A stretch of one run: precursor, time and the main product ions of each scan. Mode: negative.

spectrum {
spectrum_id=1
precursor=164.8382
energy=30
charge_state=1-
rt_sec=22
Ion m/z | Rel. Int.
164.8030 | 1
164.8370 | 100
164.8806 | 1
}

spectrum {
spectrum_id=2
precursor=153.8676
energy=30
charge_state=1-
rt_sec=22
Ion m/z | Rel. Int.
153.8677 | 100
153.8985 | 1
}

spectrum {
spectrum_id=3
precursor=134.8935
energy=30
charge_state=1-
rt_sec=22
Ion m/z | Rel. Int.
99.9246 | 2
134.8936 | 100
}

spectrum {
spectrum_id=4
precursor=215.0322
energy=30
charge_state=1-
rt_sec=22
Ion m/z | Rel. Int.
71.0122 | 6
89.0229 | 7
125.8718 | 5
149.1152 | 19
182.8578 | 28
215.0316 | 100
}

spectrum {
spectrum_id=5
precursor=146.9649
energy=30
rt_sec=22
Ion m/z | Rel. Int.
78.2347 | 100
}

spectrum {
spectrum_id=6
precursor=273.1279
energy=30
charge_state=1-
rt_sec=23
Ion m/z | Rel. Int.
94.9238 | 25
96.0296 | 4
96.9208 | 17
203.8981 | 5
214.8012 | 27
273.1276 | 100
}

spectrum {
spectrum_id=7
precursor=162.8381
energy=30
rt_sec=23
Ion m/z | Rel. Int.
118.9233 | 1
119.0497 | 1
142.9240 | 1
162.8383 | 100
}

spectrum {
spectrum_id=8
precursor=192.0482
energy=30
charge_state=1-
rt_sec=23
Ion m/z | Rel. Int.
71.9900 | 8
74.0057 | 100
117.0335 | 1
192.0481 | 6
}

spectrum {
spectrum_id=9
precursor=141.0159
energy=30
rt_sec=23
Ion m/z | Rel. Int.
96.6085 | 19
115.5139 | 17
125.5165 | 18
133.0097 | 16
141.0195 | 100
}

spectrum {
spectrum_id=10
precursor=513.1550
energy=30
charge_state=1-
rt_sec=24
Ion m/z | Rel. Int.
71.9901 | 3
74.0057 | 41
171.0592 | 5
192.0482 | 100
289.1018 | 5
333.0918 | 4
455.1203 | 1
}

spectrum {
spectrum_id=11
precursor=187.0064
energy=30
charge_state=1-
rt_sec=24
Ion m/z | Rel. Int.
79.9559 | 2
80.9638 | 2
95.9511 | 10
97.0644 | 2
107.0488 | 2
115.0196 | 3
125.0961 | 35
126.0996 | 1
143.1064 | 1
187.0064 | 100
}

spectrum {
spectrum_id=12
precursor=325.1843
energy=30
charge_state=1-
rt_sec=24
Ion m/z | Rel. Int.
135.0302 | 1
183.0113 | 3
184.0194 | 1
267.0738 | 3
325.1843 | 100
}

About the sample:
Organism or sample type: Homo sapiens
MS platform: Thermo Q Exactive HF hybrid Orbitrap
Material: iPSC-derived cardiomyocytes
Genotype: HADHA knockout
Time: 6 days
Mass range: lowmz
Treatment: fatty acid supplementation
Method: reversed phase C18, negative mode
Study: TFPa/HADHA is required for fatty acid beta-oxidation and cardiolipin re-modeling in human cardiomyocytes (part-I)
